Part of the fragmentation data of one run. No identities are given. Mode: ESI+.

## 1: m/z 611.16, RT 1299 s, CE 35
(195.09 149)  (196.16 89)  (236.12 68)  (237.24 52)
(303.13 110)  (365.27 74)  (366.21 142)  (367.16 44)
(368.13 65)  (369.19 122)  (397.22 448)  (398.26 1000)
(399.36 131)  (435.28 38)  (436.28 61)  (437.14 127)
(448.13 403)  (449.20 924)  (450.21 164)  (578.29 333)
(579.36 89)  (593.28 45)

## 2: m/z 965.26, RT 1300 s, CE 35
(318.08 51)  (332.28 71)  (333.42 56)  (375.30 76)
(494.05 36)  (501.06 45)  (671.11 73)  (754.29 30)
(756.45 35)  (859.27 37)  (914.59 124)  (928.09 33)
(932.26 60)  (935.19 334)  (942.65 1000)  (946.18 48)

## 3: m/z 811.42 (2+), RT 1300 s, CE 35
(308.25 32)  (666.10 225)  (666.86 39)  (680.02 719)
(680.87 133)  (722.63 168)  (727.57 47)  (728.52 40)
(736.57 1000)  (737.40 196)  (787.76 101)  (788.64 113)
(793.12 67)  (794.05 39)  (994.45 56)  (1065.38 90)
(1066.48 56)  (1164.45 184)  (1165.46 152)  (1166.54 45)
(1221.53 115)  (1222.49 93)

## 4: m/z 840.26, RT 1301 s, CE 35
(344.17 202)  (520.19 147)  (522.16 452)  (523.28 98)
(592.09 1000)  (645.15 91)  (650.24 33)  (652.16 86)
(658.97 41)  (677.17 242)  (678.12 43)  (684.16 134)
(685.28 31)  (700.28 48)  (807.15 194)  (808.10 49)

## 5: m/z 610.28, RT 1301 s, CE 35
(174.21 36)  (195.13 188)  (236.18 90)  (365.19 144)
(366.22 45)  (368.14 144)  (369.27 31)  (397.17 967)
(398.27 266)  (434.27 32)  (436.09 134)  (448.19 1000)
(449.19 253)  (577.23 222)  (578.34 83)  (592.17 34)

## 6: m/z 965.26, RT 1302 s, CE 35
(317.06 291)  (318.09 206)  (321.34 237)  (333.18 666)
(338.94 1000)  (347.01 171)  (375.11 702)  (390.32 166)
(430.29 179)  (465.03 732)  (494.99 308)  (537.20 186)
(639.07 219)  (640.75 240)  (662.34 170)  (735.15 250)
(832.41 296)  (833.32 211)  (835.20 284)  (910.19 273)
(915.36 597)  (932.90 460)

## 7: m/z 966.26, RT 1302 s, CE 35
(318.12 290)  (332.18 327)  (333.23 544)  (334.13 124)
(339.16 543)  (374.91 155)  (381.01 153)  (448.02 133)
(465.28 1000)  (466.31 104)  (531.87 112)  (610.21 229)
(615.22 124)  (633.81 132)  (815.99 158)  (833.86 142)
(885.30 124)  (908.34 108)  (916.40 133)  (917.33 120)
(933.25 205)  (934.24 230)

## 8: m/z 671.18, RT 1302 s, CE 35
(332.18 62)  (347.12 1000)  (508.94 31)

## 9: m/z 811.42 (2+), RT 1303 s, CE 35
(666.10 248)  (666.90 51)  (679.79 407)  (680.52 421)
(722.38 79)  (723.07 134)  (728.12 48)  (736.59 1000)
(737.42 159)  (788.06 155)  (788.99 51)  (792.99 76)
(794.09 61)  (994.38 61)  (995.44 34)  (1065.43 99)
(1066.49 56)  (1164.48 203)  (1165.52 130)  (1166.59 44)
(1221.46 96)  (1222.46 101)

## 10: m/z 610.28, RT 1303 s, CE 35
(174.01 40)  (195.11 190)  (224.14 38)  (236.12 89)
(365.22 140)  (366.30 46)  (368.18 119)  (397.22 970)
(398.22 240)  (436.09 130)  (448.16 1000)  (449.21 241)
(577.23 214)  (578.26 76)  (592.32 41)

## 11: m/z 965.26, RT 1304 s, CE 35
(288.21 84)  (317.18 118)  (321.14 107)  (333.14 867)
(339.13 328)  (345.19 145)  (375.10 917)  (381.41 93)
(429.37 114)  (465.01 1000)  (495.16 715)  (627.29 105)
(632.98 321)  (665.34 105)  (670.95 312)  (897.49 326)
(902.61 208)  (914.27 570)  (915.27 602)  (933.34 144)
(941.84 294)  (945.16 482)

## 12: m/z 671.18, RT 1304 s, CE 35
(332.01 57)  (347.07 1000)  (508.87 57)

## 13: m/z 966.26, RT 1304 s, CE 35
(332.94 354)  (339.14 455)  (340.16 404)  (466.10 889)
(469.04 585)  (482.92 138)  (487.21 234)  (509.09 137)
(627.70 161)  (635.24 315)  (695.24 232)  (764.24 343)
(789.39 510)  (904.31 202)  (916.28 706)  (923.35 357)
(936.03 857)  (948.42 1000)

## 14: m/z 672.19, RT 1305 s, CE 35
(332.25 66)  (333.20 45)  (347.07 1000)  (348.10 811)
(509.00 33)  (509.97 49)

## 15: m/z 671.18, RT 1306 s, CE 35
(332.18 70)  (347.10 1000)  (509.07 41)

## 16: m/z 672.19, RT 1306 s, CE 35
(332.12 49)  (347.13 1000)  (508.88 60)

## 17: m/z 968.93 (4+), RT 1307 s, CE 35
(904.75 356)  (912.97 376)  (932.39 736)  (933.41 417)
(939.84 364)  (940.54 375)  (947.49 353)  (948.65 369)
(949.27 426)  (951.61 572)  (953.09 691)  (1172.28 530)
(1178.05 480)  (1202.28 370)  (1210.76 359)  (1228.69 412)
(1231.18 408)  (1242.87 578)  (1243.73 516)  (1248.23 1000)
(1248.99 408)  (1254.23 646)

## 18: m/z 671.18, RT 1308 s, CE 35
(332.14 65)  (347.09 1000)  (508.86 45)

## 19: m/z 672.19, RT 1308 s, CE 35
(332.09 44)  (347.13 1000)  (508.92 43)

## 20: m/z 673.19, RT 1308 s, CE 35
(318.16 32)  (332.11 64)  (334.03 97)  (347.07 892)
(348.05 900)  (349.16 1000)  (492.14 45)  (493.06 34)
(496.06 53)  (497.12 62)  (511.13 79)  (646.47 47)
(655.11 31)

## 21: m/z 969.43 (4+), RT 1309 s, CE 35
(907.56 392)  (908.39 299)  (915.16 309)  (928.03 336)
(932.33 515)  (932.94 307)  (936.47 791)  (940.18 285)
(944.68 294)  (948.94 937)  (951.53 377)  (953.25 275)
(1167.53 272)  (1191.75 364)  (1214.08 328)  (1216.02 281)
(1218.24 272)  (1237.14 668)  (1242.03 298)  (1243.08 911)
(1247.99 1000)  (1253.66 377)

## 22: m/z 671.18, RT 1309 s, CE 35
(332.17 61)  (347.09 1000)  (509.03 39)

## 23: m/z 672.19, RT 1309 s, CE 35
(332.11 50)  (347.14 1000)  (509.01 46)

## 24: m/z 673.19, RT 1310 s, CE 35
(332.04 67)  (332.96 40)  (334.00 55)  (347.08 836)
(348.08 825)  (349.03 1000)  (389.16 36)  (390.17 36)
(391.20 34)  (479.29 42)  (492.14 34)  (497.35 39)
(508.85 40)  (510.58 83)  (511.26 47)  (586.84 32)
(612.49 36)

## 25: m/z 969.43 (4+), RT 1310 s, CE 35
(904.16 309)  (908.34 381)  (927.79 295)  (928.48 508)
(932.26 372)  (935.48 306)  (936.60 363)  (940.38 368)
(948.90 307)  (950.54 311)  (951.56 382)  (953.96 288)
(1172.97 293)  (1210.59 364)  (1236.83 453)  (1237.63 438)
(1242.34 430)  (1243.29 742)  (1248.21 1000)  (1253.17 365)
(1254.35 740)  (1259.20 286)

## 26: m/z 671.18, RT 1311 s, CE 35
(332.13 59)  (347.06 1000)  (509.06 38)

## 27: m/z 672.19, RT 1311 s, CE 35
(332.06 46)  (347.05 1000)  (508.87 59)

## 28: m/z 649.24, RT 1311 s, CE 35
(302.98 294)  (406.65 1000)  (620.99 316)

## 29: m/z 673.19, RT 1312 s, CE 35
(332.22 61)  (333.15 46)  (334.04 35)  (347.09 912)
(348.09 806)  (349.09 1000)  (493.31 42)  (495.26 36)
(496.41 34)  (497.33 93)  (510.99 68)

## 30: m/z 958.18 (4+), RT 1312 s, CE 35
(877.47 295)  (894.16 262)  (908.70 493)  (913.08 365)
(916.87 316)  (921.76 385)  (925.86 521)  (929.93 501)
(1101.53 253)  (1114.80 236)  (1160.20 326)  (1174.98 265)
(1190.62 232)  (1191.76 242)  (1196.53 324)  (1203.62 260)
(1210.71 358)  (1222.75 432)  (1228.25 756)  (1233.52 343)
(1234.18 1000)  (1239.53 528)

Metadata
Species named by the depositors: Spinacia oleracea
Acquired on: LTQ-FT (Thermo Fisher Scientific)
Run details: treatment: normal film; tissue: leaf; organism: Spinacia oleracea; cultivar: Kanaji
